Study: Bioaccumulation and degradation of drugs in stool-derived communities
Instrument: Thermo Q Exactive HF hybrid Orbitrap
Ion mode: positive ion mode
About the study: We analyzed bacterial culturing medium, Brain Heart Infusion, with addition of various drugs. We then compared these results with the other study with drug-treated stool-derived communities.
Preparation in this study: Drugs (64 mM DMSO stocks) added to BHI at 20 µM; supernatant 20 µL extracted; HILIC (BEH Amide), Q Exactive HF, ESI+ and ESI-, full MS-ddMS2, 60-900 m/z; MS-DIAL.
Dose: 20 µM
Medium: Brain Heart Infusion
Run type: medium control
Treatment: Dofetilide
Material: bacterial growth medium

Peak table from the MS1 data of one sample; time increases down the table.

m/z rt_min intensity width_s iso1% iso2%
358.187 2.00 4.6e5 2 - -
219.124 2.00 4.4e5 4 - -
351.203 2.00 3.9e5 3 - -
271.129 2.00 3.4e5 6 - -
740.456 2.01 3.4e6 2 41 -
200.103 2.01 3.2e6 3 9 -
362.194 2.01 1.5e6 3 - -
210.113 2.01 1.4e6 3 - -
627.317 2.01 1.2e6 2 39 -
671.413 2.01 1.0e6 3 35 -
572.345 2.01 6.6e5 2 - -
429.307 2.01 6.1e5 4 - -
116.107 2.01 5.7e5 5 - -
282.124 2.01 3.3e5 2 - -
247.119 2.02 2.0e6 2 - -
239.139 2.02 1.7e6 3 - -
310.187 2.02 9.0e5 2 - -
217.130 2.02 7.7e5 2 - -
241.101 2.02 5.0e5 5 - -
283.165 2.02 4.7e5 3 - -
612.351 2.02 4.4e5 3 - -
678.397 2.02 4.1e5 2 - -
148.061 2.02 3.5e5 7 - -
500.345 2.02 3.5e5 2 - -
223.094 2.03 4.6e6 2 - -
419.215 2.03 3.1e6 2 - -
61.296 2.03 1.7e6 3 - -
163.123 2.03 1.5e6 3 - -
61.297 2.03 1.1e6 3 - -
328.166 2.03 1.1e6 2 - -
561.313 2.03 8.5e5 3 41 -
113.048 2.03 4.9e5 2 - -
134.033 2.03 4.2e5 2 - -
165.114 2.03 4.1e5 3 - -
87.100 2.03 3.8e5 9 - -
196.108 2.03 3.7e5 3 - -
470.261 2.03 3.5e5 5 - -
302.521 2.03 3.3e5 3 - -
489.365 2.03 3.8e6 2 27 -
216.098 2.03 2.6e6 4 - -
303.239 2.03 2.6e6 3 13 -
131.118 2.03 2.0e6 4 - -
374.171 2.03 1.1e6 4 30 -
584.321 2.03 1.1e6 2 - -
246.183 2.03 1.1e6 3 - -
267.169 2.03 6.9e5 3 - -
345.111 2.03 6.3e5 3 - -
692.398 2.03 6.2e5 3 47 -
137.071 2.03 5.0e5 4 - -
199.071 2.03 4.9e5 5 - -
240.102 2.03 4.5e5 3 - -
259.129 2.03 4.5e5 3 - -
152.071 2.03 4.3e5 3 - -
199.181 2.03 3.5e5 2 - -
84.081 2.04 2.7e6 5 - -
452.251 2.04 1.9e6 5 26 -
540.376 2.04 1.2e6 3 33 -
287.142 2.04 9.5e5 6 - -
531.329 2.04 9.3e5 2 - -
644.413 2.04 8.7e5 3 32 -
348.156 2.04 8.2e5 3 - -
327.239 2.04 7.8e5 3 25 -
166.134 2.04 6.6e5 5 - -
319.185 2.04 6.2e5 2 - -
400.292 2.04 5.9e5 3 - -
417.250 2.04 4.7e5 6 - -
228.123 2.04 4.6e5 3 - -
251.114 2.04 4.5e5 2 - -
717.456 2.04 4.5e5 2 - -
434.277 2.04 4.4e5 5 - -
301.155 2.04 4.2e5 3 - -
118.317 2.04 3.8e5 2 - -
98.060 2.04 3.4e5 3 - -
228.171 2.05 1.4e6 3 - -
332.208 2.05 6.7e5 2 - -
101.071 2.05 6.6e5 7 - -
233.059 2.05 5.1e5 5 - -
244.097 2.05 4.3e5 2 - -
378.239 2.05 3.2e6 3 21 -
232.118 2.05 1.3e6 4 - -
496.324 2.05 9.3e5 3 33 -
401.276 2.05 9.1e5 4 21 -
303.134 2.05 8.5e5 2 - -
126.078 2.05 7.3e5 2 - -
523.361 2.05 5.2e5 2 - -
225.160 2.05 4.2e5 2 - -
208.108 2.05 3.8e5 2 - -
98.830 2.05 3.6e5 4 - -
498.329 2.06 2.1e6 2 21 -
249.091 2.06 1.4e6 3 - -
213.123 2.06 1.3e6 3 - -
445.245 2.06 1.3e6 4 49 -
158.081 2.06 7.6e5 7 - -
491.287 2.06 6.7e5 5 43 -
228.098 2.06 6.7e5 3 - -
392.182 2.06 6.3e5 3 - -
301.249 2.06 5.3e5 2 - -
435.261 2.06 5.1e5 4 - -
186.113 2.06 3.7e5 5 - -
194.093 2.07 4.2e6 3 9 -
